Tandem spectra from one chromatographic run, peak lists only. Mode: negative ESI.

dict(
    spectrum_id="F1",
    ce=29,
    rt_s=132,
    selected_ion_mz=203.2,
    mass=[115.8, 116.8, 130.0, 141.9, 143.1, 157.0, 159.0, 159.9, 173.0, 186.0, 187.0, 203.1],
    h=[3098, 200, 110, 1066, 113, 127, 9999, 1242, 280, 984, 111, 139]
)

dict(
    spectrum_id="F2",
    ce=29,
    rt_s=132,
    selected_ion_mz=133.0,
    mass=[100.9, 114.9, 133.0],
    h=[59, 542, 9999]
)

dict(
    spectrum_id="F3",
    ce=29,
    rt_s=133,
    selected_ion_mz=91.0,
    mass=[72.0, 72.9, 90.8],
    h=[4, 5, 9999]
)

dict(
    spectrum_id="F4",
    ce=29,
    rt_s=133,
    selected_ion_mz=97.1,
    mass=[52.6, 96.8],
    h=[350, 9999]
)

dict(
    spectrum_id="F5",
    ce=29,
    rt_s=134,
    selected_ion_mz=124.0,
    mass=[59.8, 61.8, 79.2, 79.8, 91.9, 92.8, 97.0, 103.9, 104.9, 106.1, 123.9],
    h=[276, 9999, 3322, 5580, 199, 249, 180, 735, 1891, 213, 3117]
)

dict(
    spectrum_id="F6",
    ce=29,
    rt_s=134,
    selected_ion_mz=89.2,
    mass=[88.6],
    h=[9999]
)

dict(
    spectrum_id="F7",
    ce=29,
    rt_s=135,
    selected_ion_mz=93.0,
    mass=[59.9, 89.9, 92.8],
    h=[22, 3, 9999]
)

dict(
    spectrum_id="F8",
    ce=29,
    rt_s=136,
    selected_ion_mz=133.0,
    mass=[114.7, 132.9],
    h=[387, 9999]
)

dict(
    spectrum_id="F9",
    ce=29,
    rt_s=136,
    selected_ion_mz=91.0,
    mass=[60.0, 72.9, 76.9, 90.8],
    h=[7, 10, 18, 9999]
)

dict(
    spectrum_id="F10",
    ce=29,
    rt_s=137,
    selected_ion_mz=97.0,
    mass=[52.7, 96.6],
    h=[335, 9999]
)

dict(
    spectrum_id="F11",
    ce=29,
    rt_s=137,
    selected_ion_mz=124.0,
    mass=[59.9, 61.6, 79.0, 79.7, 90.8, 91.8, 92.9, 103.9, 104.8, 105.9, 123.9],
    h=[424, 9999, 1750, 6425, 330, 360, 603, 1384, 1987, 103, 3549]
)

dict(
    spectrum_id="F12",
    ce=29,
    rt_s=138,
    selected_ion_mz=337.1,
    mass=[154.8, 162.8, 172.9, 174.1],
    h=[112, 596, 9999, 371]
)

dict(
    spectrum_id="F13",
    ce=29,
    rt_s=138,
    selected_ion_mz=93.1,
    mass=[73.0, 92.7],
    h=[25, 9999]
)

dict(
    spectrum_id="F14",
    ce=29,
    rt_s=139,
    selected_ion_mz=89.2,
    mass=[70.9, 88.8],
    h=[45, 9999]
)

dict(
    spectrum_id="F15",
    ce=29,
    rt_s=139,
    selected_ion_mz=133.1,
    mass=[88.9, 115.0, 133.0],
    h=[57, 412, 9999]
)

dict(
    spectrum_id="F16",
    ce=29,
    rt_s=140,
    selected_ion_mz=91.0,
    mass=[59.9, 71.9, 90.7],
    h=[6, 16, 9999]
)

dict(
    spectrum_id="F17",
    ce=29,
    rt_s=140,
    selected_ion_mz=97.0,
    mass=[52.7, 96.8],
    h=[364, 9999]
)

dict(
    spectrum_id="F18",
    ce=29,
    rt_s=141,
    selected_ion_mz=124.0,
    mass=[59.8, 61.7, 79.1, 79.7, 81.0, 90.8, 91.9, 93.0, 96.8, 103.9, 104.9, 106.0, 123.9],
    h=[386, 9999, 2391, 8007, 142, 192, 359, 258, 221, 1133, 2236, 358, 3969]
)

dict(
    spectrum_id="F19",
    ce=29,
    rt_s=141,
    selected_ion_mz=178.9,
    mass=[70.6, 75.0, 86.8, 88.7, 100.7, 106.7, 112.9, 116.8, 118.7, 120.9, 124.8, 130.8, 132.9, 133.9, 134.8, 140.9, 142.8, 148.9, 149.8, 158.8, 160.8, 179.0],
    h=[169, 132, 637, 2053, 298, 566, 763, 150, 2462, 157, 268, 1106, 274, 499, 5268, 268, 3747, 1141, 231, 390, 9999, 352]
)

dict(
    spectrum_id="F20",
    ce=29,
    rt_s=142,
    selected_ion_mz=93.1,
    mass=[73.0, 90.9, 92.8],
    h=[69, 11, 9999]
)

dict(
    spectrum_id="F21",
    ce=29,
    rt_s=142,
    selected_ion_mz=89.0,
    mass=[71.0, 88.8],
    h=[23, 9999]
)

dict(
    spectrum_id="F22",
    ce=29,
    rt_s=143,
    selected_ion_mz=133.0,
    mass=[88.0, 114.9, 132.9],
    h=[52, 398, 9999]
)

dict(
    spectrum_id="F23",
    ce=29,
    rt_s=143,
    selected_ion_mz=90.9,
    mass=[88.9, 90.8],
    h=[64, 9999]
)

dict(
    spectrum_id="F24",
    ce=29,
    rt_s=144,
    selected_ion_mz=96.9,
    mass=[52.7, 96.7],
    h=[364, 9999]
)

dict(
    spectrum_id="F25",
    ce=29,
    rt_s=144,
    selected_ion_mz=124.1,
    mass=[58.9, 59.9, 61.6, 79.5, 90.9, 91.8, 93.0, 93.9, 94.8, 96.8, 103.8, 104.9, 105.8, 123.8],
    h=[145, 316, 9999, 7758, 180, 337, 117, 117, 195, 446, 945, 1763, 382, 4719]
)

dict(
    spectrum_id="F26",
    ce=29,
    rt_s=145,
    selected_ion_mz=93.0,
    mass=[73.9, 75.1, 92.8],
    h=[29, 3, 9999]
)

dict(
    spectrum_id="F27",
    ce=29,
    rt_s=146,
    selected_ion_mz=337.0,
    mass=[163.0, 172.9, 191.0],
    h=[787, 1164, 9999]
)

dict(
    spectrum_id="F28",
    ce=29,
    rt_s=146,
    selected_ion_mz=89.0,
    mass=[87.8, 88.7],
    h=[1058, 9999]
)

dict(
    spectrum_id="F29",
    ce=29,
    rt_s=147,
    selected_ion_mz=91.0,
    mass=[59.9, 70.9, 90.7],
    h=[6, 16, 9999]
)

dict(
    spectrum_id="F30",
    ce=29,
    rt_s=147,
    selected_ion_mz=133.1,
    mass=[88.9, 100.9, 115.0, 132.9],
    h=[88, 61, 414, 9999]
)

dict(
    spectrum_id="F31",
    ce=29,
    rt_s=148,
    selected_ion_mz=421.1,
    mass=[277.0, 319.0],
    h=[9999, 202]
)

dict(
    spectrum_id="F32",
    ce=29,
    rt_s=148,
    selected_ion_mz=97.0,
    mass=[52.7, 96.7],
    h=[349, 9999]
)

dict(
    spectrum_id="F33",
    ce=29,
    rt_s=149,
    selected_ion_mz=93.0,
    mass=[73.9, 92.8],
    h=[57, 9999]
)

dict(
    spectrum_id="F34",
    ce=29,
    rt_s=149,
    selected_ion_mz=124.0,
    mass=[59.8, 61.7, 79.7, 90.8, 91.8, 92.9, 94.9, 103.7, 104.9, 105.9, 123.9],
    h=[277, 9999, 8329, 144, 608, 394, 264, 679, 2348, 493, 3313]
)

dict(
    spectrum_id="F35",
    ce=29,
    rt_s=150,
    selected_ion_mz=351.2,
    mass=[100.9, 112.9, 154.9, 157.0, 174.9, 231.0, 240.9, 241.9, 242.9, 249.0, 250.2, 266.5, 267.1, 291.2, 333.1, 334.0],
    h=[169, 1014, 154, 108, 477, 836, 179, 246, 181, 9999, 850, 113, 333, 136, 2286, 348]
)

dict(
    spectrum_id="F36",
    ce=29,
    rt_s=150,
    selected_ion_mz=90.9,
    mass=[90.0, 90.9],
    h=[1310, 9999]
)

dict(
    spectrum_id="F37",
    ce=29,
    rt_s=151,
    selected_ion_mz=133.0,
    mass=[88.9, 100.9, 114.9, 132.9],
    h=[72, 62, 496, 9999]
)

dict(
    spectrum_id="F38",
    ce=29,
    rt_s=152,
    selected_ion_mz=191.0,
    mass=[175.9, 176.8, 190.8],
    h=[9999, 887, 681]
)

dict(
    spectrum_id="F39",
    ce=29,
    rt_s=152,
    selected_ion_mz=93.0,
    mass=[60.0, 92.8],
    h=[8, 9999]
)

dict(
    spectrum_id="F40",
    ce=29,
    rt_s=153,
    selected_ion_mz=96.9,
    mass=[52.7, 96.7],
    h=[341, 9999]
)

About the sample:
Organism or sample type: Nicotiana tabacum
This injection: strain: White Burley; material: leaf; method: LC-MS negative ion mode, Thermo LTQ
Dataset: M-CMV infected Nicotiana tabacum
